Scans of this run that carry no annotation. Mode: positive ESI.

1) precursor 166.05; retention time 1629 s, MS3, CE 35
[120.096, 9999], [149.073, 731]

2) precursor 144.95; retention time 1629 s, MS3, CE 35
[60.874, 533], [70.954, 846], [84.957, 5522], [98.840, 6982], [101.046, 251], [103.039, 1877], [108.966, 1067], [115.033, 472], [117.081, 895], [126.949, 9999]

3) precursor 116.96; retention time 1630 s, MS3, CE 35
[56.832, 403], [68.844, 2895], [70.606, 2181], [88.958, 300], [98.952, 9999]

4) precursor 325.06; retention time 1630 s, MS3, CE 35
[169.026, 770], [199.187, 498], [246.972, 860], [271.359, 1854], [276.961, 1717], [279.292, 2392], [297.137, 1993], [307.190, 9999]

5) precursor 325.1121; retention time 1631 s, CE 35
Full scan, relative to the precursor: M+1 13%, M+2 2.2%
[144.965, 495], [162.936, 1545], [252.998, 840], [258.969, 1955], [268.169, 2065], [269.235, 1284], [271.043, 2927], [288.290, 2905], [288.939, 9999], [306.966, 2110]

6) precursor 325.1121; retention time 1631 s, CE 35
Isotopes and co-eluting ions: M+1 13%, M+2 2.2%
[163.915, 501], [254.037, 887], [259.839, 1548], [268.165, 629], [269.165, 3457], [272.059, 2849], [289.172, 1190], [289.951, 9999], [291.052, 692], [308.080, 3059]

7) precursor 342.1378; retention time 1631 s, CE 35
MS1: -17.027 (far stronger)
[181.171, 1130], [198.999, 1041], [253.196, 1861], [259.104, 1067], [271.217, 906], [288.987, 3222], [297.176, 2859], [307.079, 1411], [325.134, 9999], [326.138, 1832]

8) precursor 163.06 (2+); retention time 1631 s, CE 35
[96.873, 243], [102.980, 226], [106.962, 522], [114.895, 1165], [116.946, 6957], [126.840, 1078], [134.927, 1082], [144.966, 9999]

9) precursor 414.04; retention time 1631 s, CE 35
[236.142, 447], [269.212, 372], [294.150, 1645], [301.205, 560], [315.213, 671], [324.071, 9999], [351.219, 487], [352.301, 606], [360.195, 348], [395.980, 3554]

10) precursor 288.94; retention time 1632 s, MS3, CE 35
[126.765, 3713], [133.080, 1626], [134.865, 2680], [144.736, 3034], [222.926, 3603], [224.375, 1581], [253.155, 6659], [259.229, 2095], [261.112, 2632], [271.070, 9999]

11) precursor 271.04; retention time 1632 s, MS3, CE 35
[126.927, 2204], [149.572, 1155], [172.918, 2151], [181.184, 1194], [189.124, 1496], [207.125, 2920], [222.962, 1681], [235.247, 1792], [241.095, 9999], [253.104, 6474]

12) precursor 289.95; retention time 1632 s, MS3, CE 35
[163.956, 2983], [205.689, 2473], [223.159, 3696], [241.876, 1754], [254.192, 4228], [271.915, 9999]

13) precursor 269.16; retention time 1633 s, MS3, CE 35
[166.166, 1317], [212.295, 9999], [213.078, 9223]

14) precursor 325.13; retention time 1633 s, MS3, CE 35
[163.166, 671], [217.079, 1053], [251.106, 1084], [261.310, 1523], [271.100, 1525], [278.309, 983], [279.278, 6982], [289.157, 945], [297.010, 6191], [307.167, 9999]

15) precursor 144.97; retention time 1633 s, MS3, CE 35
[71.024, 1093], [83.012, 689], [84.707, 1182], [86.764, 909], [99.062, 1466], [100.735, 2042], [117.156, 857], [126.997, 9999]

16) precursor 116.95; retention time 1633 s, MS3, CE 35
[69.008, 1634], [72.961, 890], [98.175, 427], [98.979, 9999]

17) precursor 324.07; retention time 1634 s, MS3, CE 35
[228.100, 5087], [233.999, 9999], [252.013, 1656], [257.679, 3513], [269.733, 1943], [288.004, 4843], [306.041, 7031]

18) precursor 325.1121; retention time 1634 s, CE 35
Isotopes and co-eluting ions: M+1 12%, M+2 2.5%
[144.822, 864], [162.891, 1295], [216.926, 385], [253.015, 787], [258.902, 1344], [268.169, 2187], [269.265, 760], [271.022, 2239], [289.006, 9999], [306.993, 2129]

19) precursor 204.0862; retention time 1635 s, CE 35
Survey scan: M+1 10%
[95.977, 1219], [113.914, 6576], [126.011, 2278], [126.859, 422], [137.947, 2707], [144.064, 961], [150.019, 856], [156.023, 1774], [167.905, 9999], [186.035, 4199]

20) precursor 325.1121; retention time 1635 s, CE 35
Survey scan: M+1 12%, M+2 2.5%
[145.934, 420], [163.868, 571], [235.973, 319], [259.221, 323], [260.008, 726], [269.242, 1053], [272.082, 1848], [280.256, 320], [289.782, 9999], [308.029, 2413]

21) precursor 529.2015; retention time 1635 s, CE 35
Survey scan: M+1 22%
[188.102, 400], [205.080, 2071], [247.052, 242], [349.261, 884], [367.156, 9999], [493.314, 432], [511.208, 980]

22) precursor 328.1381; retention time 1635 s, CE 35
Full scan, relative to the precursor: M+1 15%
[178.144, 242], [310.190, 9999]

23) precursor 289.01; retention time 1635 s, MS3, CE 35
[127.165, 1704], [144.903, 2590], [173.886, 1449], [198.975, 1529], [235.027, 1892], [241.050, 3371], [252.516, 2644], [253.178, 9999], [259.109, 1618], [271.077, 7363]

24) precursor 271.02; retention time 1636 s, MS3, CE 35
[127.064, 1886], [153.152, 1538], [181.085, 2575], [192.976, 1532], [196.977, 1977], [205.025, 1454], [216.988, 1857], [235.152, 2210], [241.167, 9999], [253.102, 9877]

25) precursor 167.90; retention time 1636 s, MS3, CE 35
[98.743, 346], [107.881, 200], [109.938, 9999], [122.032, 486], [125.985, 5576], [126.942, 947], [138.079, 1893], [149.957, 4099]

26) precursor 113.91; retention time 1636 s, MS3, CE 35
[95.915, 9999]

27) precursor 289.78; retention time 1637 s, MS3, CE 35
[141.136, 1678], [154.956, 534], [157.908, 1844], [174.882, 2286], [187.343, 540], [223.929, 1514], [272.048, 9999]

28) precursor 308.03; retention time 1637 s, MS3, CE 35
[176.239, 1741], [202.027, 1203], [203.935, 1434], [228.151, 2281], [229.798, 3637], [246.253, 1262], [262.087, 6908], [277.166, 1621], [280.177, 9999], [290.220, 8720]

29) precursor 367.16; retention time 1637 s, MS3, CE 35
[188.016, 1600], [202.153, 1306], [205.071, 9999], [229.292, 1387], [247.100, 6205], [313.109, 1058], [314.197, 1616], [331.169, 1737], [349.178, 7231], [350.167, 853]

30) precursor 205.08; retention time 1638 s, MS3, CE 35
[188.074, 9999]

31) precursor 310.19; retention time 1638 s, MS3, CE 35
[119.846, 290], [166.092, 1608], [178.219, 213], [264.128, 1846], [282.162, 1610], [292.099, 9999]

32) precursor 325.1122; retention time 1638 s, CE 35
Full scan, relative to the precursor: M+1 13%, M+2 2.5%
[144.925, 995], [162.842, 1262], [252.933, 856], [258.953, 1940], [268.169, 1669], [269.173, 1027], [270.990, 3110], [288.354, 2298], [289.028, 9999], [306.945, 2146]

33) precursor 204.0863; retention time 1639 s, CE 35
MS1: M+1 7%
[95.897, 1737], [96.884, 291], [113.941, 5869], [126.001, 2751], [137.951, 2229], [144.044, 1147], [150.054, 633], [156.017, 1843], [167.970, 9999], [186.105, 3696]

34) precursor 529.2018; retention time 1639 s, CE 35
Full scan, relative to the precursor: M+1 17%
[188.089, 540], [205.058, 1671], [247.032, 356], [331.184, 285], [349.196, 1626], [367.240, 9999], [493.174, 453], [511.321, 1618]

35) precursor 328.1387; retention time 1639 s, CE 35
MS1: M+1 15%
[310.132, 9999]

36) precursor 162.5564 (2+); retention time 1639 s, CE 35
[84.982, 300], [89.040, 259], [96.941, 594], [102.824, 247], [106.957, 531], [114.881, 1142], [116.866, 7226], [126.905, 533], [135.031, 1587], [144.872, 9999]

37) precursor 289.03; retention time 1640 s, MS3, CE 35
[126.999, 3425], [162.767, 1114], [199.030, 2193], [211.134, 3569], [223.162, 2063], [224.943, 2868], [229.258, 2362], [235.270, 2353], [252.956, 6547], [271.136, 9999]

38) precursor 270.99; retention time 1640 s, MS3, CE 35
[110.826, 1511], [127.000, 2202], [154.972, 1643], [181.140, 2029], [193.229, 1500], [207.185, 2135], [210.914, 2220], [234.948, 6757], [241.143, 9999], [253.103, 8144]

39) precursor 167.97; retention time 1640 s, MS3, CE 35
[97.153, 210], [98.029, 414], [109.978, 9999], [121.949, 549], [123.699, 245], [125.956, 6982], [126.972, 1019], [137.876, 2219], [140.085, 937], [149.974, 6567]

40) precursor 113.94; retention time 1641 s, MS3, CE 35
[95.856, 9999]

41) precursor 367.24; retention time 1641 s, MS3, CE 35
[188.051, 1824], [205.122, 9999], [229.016, 906], [247.149, 3181], [271.155, 1130], [276.083, 765], [296.101, 616], [331.219, 1288], [349.283, 4196], [350.179, 832]

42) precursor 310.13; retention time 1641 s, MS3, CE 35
[120.029, 396], [166.013, 1352], [178.035, 603], [246.332, 232], [264.200, 3352], [282.046, 1684], [292.200, 9999]

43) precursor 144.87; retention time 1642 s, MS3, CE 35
[70.979, 384], [84.892, 1233], [86.919, 624], [96.863, 495], [99.032, 943], [102.856, 248], [116.933, 260], [126.883, 9999]

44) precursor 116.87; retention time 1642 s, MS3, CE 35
[68.915, 3486], [70.908, 5566], [72.911, 950], [98.931, 9999]

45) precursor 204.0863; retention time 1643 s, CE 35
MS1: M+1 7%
[95.979, 1535], [114.003, 6713], [126.050, 2981], [137.980, 3144], [143.952, 1489], [144.949, 452], [149.888, 957], [156.006, 2822], [167.991, 9999], [185.961, 4619]

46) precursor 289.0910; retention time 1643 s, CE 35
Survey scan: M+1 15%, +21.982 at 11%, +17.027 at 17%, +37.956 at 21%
[126.994, 3198], [144.979, 1426], [208.059, 1109], [211.014, 733], [222.928, 1000], [225.101, 709], [241.026, 702], [253.032, 3061], [271.017, 9999], [280.042, 2270]

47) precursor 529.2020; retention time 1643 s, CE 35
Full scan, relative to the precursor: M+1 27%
[188.211, 246], [205.046, 1380], [247.119, 228], [331.178, 306], [349.284, 1134], [367.143, 9999], [493.031, 283], [511.170, 1595]

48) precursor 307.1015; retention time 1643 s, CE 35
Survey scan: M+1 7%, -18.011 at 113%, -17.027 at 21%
[126.957, 544], [144.968, 2502], [241.009, 521], [242.990, 723], [253.063, 572], [258.877, 470], [261.090, 1407], [271.232, 2339], [288.939, 9999], [290.077, 602]

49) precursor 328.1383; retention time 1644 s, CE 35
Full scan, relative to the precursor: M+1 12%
[310.152, 9999]

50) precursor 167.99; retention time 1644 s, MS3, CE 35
[80.105, 309], [108.963, 382], [109.962, 9999], [121.750, 1095], [123.940, 652], [125.918, 7558], [126.848, 789], [138.001, 3051], [140.029, 446], [149.958, 6679]

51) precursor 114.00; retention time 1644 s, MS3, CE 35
[95.939, 9999]

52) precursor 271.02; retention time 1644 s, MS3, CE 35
[126.886, 2004], [165.076, 2075], [183.295, 1983], [193.146, 2912], [204.938, 3713], [223.034, 2990], [224.968, 3100], [227.151, 1736], [241.024, 2915], [253.037, 9999]

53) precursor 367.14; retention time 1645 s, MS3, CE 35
[144.133, 792], [188.134, 2895], [205.039, 9999], [229.106, 2064], [247.123, 2680], [254.148, 588], [271.071, 1481], [331.205, 2654], [349.217, 6069], [350.214, 2539]

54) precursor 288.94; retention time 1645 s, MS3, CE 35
[145.155, 3415], [169.072, 2832], [193.231, 2384], [199.142, 3535], [203.139, 2379], [211.138, 3442], [243.007, 9999], [261.140, 3613], [262.618, 3684], [271.081, 8124]

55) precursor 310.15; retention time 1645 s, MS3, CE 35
[120.059, 436], [166.000, 1379], [178.060, 674], [264.122, 2612], [281.989, 1793], [292.140, 9999]

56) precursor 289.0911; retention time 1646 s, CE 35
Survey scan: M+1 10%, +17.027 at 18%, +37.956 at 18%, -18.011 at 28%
[127.006, 4545], [144.905, 1102], [163.048, 1142], [200.074, 867], [223.199, 624], [240.970, 903], [243.015, 1080], [253.198, 3305], [271.018, 9999], [280.093, 2622]

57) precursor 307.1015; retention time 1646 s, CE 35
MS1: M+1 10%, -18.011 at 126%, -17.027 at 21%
[144.987, 2242], [181.072, 679], [228.965, 658], [240.901, 708], [242.996, 1034], [253.110, 962], [261.149, 1395], [271.059, 2163], [288.965, 9999], [289.864, 770]

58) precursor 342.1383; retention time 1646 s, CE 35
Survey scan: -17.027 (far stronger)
[179.943, 202], [271.123, 329], [289.002, 1531], [296.151, 2232], [306.160, 726], [307.150, 251], [324.172, 9999], [325.042, 3779]

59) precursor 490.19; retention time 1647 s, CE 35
[166.085, 430], [292.088, 411], [310.181, 6240], [328.054, 5395], [454.190, 887], [462.432, 208], [471.544, 731], [472.316, 9999]

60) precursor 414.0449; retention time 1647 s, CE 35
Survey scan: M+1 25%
[177.783, 202], [254.010, 312], [294.153, 1609], [301.101, 660], [324.167, 9999], [338.822, 250], [354.016, 209], [378.330, 634], [395.204, 936], [395.943, 1522]

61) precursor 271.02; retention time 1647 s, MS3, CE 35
[150.823, 1517], [170.283, 1438], [172.896, 1670], [192.883, 4353], [211.030, 2301], [225.206, 2778], [235.093, 2335], [241.035, 1970], [243.121, 3071], [253.049, 9999]

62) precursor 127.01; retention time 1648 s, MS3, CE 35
[71.091, 5156], [98.937, 4543], [109.054, 9999]

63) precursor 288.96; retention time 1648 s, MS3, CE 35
[179.001, 1911], [187.041, 1041], [211.076, 2369], [222.905, 1777], [225.110, 1144], [246.933, 1836], [253.159, 1593], [258.867, 1054], [261.144, 3801], [271.174, 9999]

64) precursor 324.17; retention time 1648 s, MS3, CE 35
[231.216, 240], [244.116, 352], [278.106, 2910], [296.127, 3440], [306.103, 9999]

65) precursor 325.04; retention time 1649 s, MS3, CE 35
[162.684, 1985], [202.566, 355], [211.016, 501], [258.921, 1846], [270.938, 2917], [281.375, 1673], [288.944, 9999]

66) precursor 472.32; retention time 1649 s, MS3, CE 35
[244.195, 466], [292.331, 1965], [310.152, 9999], [328.212, 476], [400.124, 961], [416.564, 538], [418.247, 1138], [426.275, 538], [436.245, 1457], [454.339, 4528]

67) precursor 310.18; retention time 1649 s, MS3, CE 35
[166.056, 2275], [178.056, 671], [264.155, 5263], [282.180, 6601], [292.285, 9999]

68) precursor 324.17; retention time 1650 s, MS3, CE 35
[185.876, 2095], [215.979, 707], [233.943, 7128], [240.001, 742], [251.986, 527], [257.720, 931], [263.712, 432], [269.985, 3208], [287.999, 9999], [306.004, 3960]

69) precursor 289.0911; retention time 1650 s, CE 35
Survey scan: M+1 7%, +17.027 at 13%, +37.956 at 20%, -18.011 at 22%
[126.948, 4960], [145.032, 950], [198.809, 1483], [210.843, 1152], [234.927, 807], [240.891, 729], [253.062, 3508], [259.094, 932], [270.978, 9999], [280.154, 2452]

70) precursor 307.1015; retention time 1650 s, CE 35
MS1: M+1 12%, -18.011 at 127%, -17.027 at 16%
[126.932, 1575], [144.968, 3811], [198.938, 826], [211.033, 710], [229.085, 1130], [242.935, 916], [264.939, 677], [271.059, 3027], [271.983, 1110], [289.078, 9999]

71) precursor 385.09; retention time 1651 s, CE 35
[265.060, 713], [276.906, 2435], [294.998, 9145], [306.919, 414], [324.998, 5668], [326.051, 339], [337.135, 321], [349.074, 5903], [366.278, 421], [367.058, 9999]

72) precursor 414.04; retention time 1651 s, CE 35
[225.871, 363], [236.222, 318], [294.013, 1704], [306.047, 291], [324.058, 9999], [333.214, 464], [346.351, 464], [361.128, 388], [396.045, 3452], [405.230, 825]

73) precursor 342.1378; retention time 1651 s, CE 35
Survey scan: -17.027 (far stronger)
[162.888, 441], [271.047, 271], [288.891, 1463], [296.148, 2695], [306.189, 635], [324.171, 9999], [325.113, 2697]

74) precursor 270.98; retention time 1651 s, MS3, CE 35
[126.894, 3989], [145.120, 1572], [169.011, 1593], [181.122, 1941], [190.042, 1372], [192.975, 2885], [204.274, 1352], [225.187, 1942], [241.044, 1543], [253.083, 9999]

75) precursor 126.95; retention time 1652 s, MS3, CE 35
[99.208, 4968], [108.997, 9999]

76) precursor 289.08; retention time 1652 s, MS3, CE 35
[172.820, 1435], [193.019, 2080], [209.168, 1108], [215.323, 1208], [223.397, 3215], [232.741, 1366], [245.373, 1665], [253.154, 2754], [261.047, 3828], [271.076, 9999]

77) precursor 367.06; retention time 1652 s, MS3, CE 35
[276.885, 2688], [301.078, 601], [307.078, 662], [313.177, 505], [318.885, 1549], [331.115, 731], [336.175, 610], [336.995, 439], [349.118, 9999]

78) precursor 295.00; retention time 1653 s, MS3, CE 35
[184.072, 400], [192.861, 450], [265.110, 1282], [277.032, 9999], [286.199, 324]

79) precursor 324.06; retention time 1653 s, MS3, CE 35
[204.025, 887], [210.013, 1527], [227.974, 803], [234.028, 9999], [239.839, 584], [252.071, 1127], [257.886, 1590], [269.801, 4582], [288.029, 9921], [306.083, 3549]

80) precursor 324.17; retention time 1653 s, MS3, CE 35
[120.052, 254], [276.281, 205], [278.182, 3342], [288.400, 276], [296.144, 4260], [306.110, 9999]

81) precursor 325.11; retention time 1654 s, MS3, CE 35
[97.085, 489], [127.210, 1104], [233.473, 651], [270.762, 572], [288.284, 3098], [288.941, 9999]

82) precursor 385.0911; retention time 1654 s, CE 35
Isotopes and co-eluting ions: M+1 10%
[252.138, 472], [259.038, 1334], [265.062, 402], [276.979, 2575], [294.897, 7250], [307.030, 911], [319.260, 439], [324.980, 5615], [349.001, 4638], [366.967, 9999]

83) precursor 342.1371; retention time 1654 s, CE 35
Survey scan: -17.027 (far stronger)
[271.065, 210], [288.912, 1235], [296.168, 2788], [306.097, 751], [324.156, 9999], [324.978, 2688]

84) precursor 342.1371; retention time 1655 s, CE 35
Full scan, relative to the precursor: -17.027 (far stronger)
[181.063, 1152], [198.992, 791], [253.277, 662], [258.857, 1153], [271.110, 1194], [288.978, 1565], [297.086, 1315], [307.133, 2042], [325.177, 9999], [326.035, 922]

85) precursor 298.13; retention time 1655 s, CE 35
[207.859, 732], [280.105, 9999], [288.939, 1033]

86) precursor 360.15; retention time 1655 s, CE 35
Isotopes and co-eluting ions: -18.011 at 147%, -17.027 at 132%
[144.943, 384], [162.946, 445], [197.941, 505], [288.894, 448], [315.091, 385], [324.344, 1413], [325.039, 9999], [332.227, 604], [342.197, 2632], [343.000, 884]

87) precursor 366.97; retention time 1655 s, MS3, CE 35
[243.939, 406], [277.117, 833], [301.130, 1105], [306.974, 1514], [319.050, 612], [321.351, 352], [330.247, 379], [337.023, 1356], [348.978, 9999], [357.791, 798]

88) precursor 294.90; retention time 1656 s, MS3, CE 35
[247.143, 360], [255.030, 961], [265.134, 2678], [277.040, 9999]

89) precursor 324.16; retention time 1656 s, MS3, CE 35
[190.176, 205], [259.879, 207], [278.106, 1944], [296.172, 2571], [306.237, 9999]

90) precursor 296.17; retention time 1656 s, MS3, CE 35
[178.072, 251], [278.152, 9999]

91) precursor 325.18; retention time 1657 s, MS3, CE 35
[210.218, 244], [234.813, 514], [247.261, 318], [252.872, 244], [278.174, 306], [279.144, 905], [282.235, 393], [296.550, 729], [297.164, 1894], [307.199, 9999]

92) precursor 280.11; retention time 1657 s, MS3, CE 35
[190.157, 213], [234.093, 3371], [244.046, 477], [252.110, 3042], [262.130, 9999], [271.104, 314]

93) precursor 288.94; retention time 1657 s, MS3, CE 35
[84.823, 418], [144.796, 498], [163.065, 1365], [198.972, 3486], [207.976, 9355], [209.832, 488], [271.006, 845], [280.071, 9999]

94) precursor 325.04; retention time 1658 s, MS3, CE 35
[97.067, 1146], [127.161, 2707], [145.016, 2510], [162.971, 9999], [258.806, 1240], [270.993, 6928], [288.634, 3469], [306.571, 1291]

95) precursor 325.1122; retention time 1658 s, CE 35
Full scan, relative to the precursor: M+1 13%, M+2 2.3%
[145.095, 848], [163.869, 504], [259.761, 1640], [269.109, 5078], [270.192, 1427], [272.074, 1847], [280.215, 1377], [289.343, 3405], [290.021, 9999], [308.186, 9677]

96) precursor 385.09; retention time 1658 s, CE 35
[258.981, 782], [264.997, 625], [276.988, 3681], [295.053, 6142], [307.022, 561], [324.986, 6376], [336.929, 574], [349.023, 3684], [366.939, 9999], [375.716, 772]

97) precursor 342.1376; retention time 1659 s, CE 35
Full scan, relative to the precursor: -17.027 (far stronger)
[253.273, 1327], [258.974, 1589], [271.167, 1284], [289.141, 1161], [290.067, 1429], [297.129, 1887], [306.968, 796], [324.364, 1260], [325.219, 9999], [326.028, 914]

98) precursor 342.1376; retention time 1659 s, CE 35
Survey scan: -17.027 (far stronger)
[288.249, 225], [289.012, 914], [296.156, 2676], [306.083, 749], [324.165, 9999], [325.122, 1777]

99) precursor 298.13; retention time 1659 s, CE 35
[162.809, 262], [208.004, 1209], [280.076, 9999], [288.971, 2700]

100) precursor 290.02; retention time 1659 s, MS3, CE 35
[175.960, 2475], [188.257, 5986], [195.997, 9457], [211.254, 2485], [223.276, 3862], [247.958, 3164], [254.119, 9374], [262.081, 9325], [272.240, 9999]

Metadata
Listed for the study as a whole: food metagenome, blank sample
Mass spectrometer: LTQ-FT (Thermo Fisher Scientific)
Run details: food: Honey; organism: food metagenome
Title: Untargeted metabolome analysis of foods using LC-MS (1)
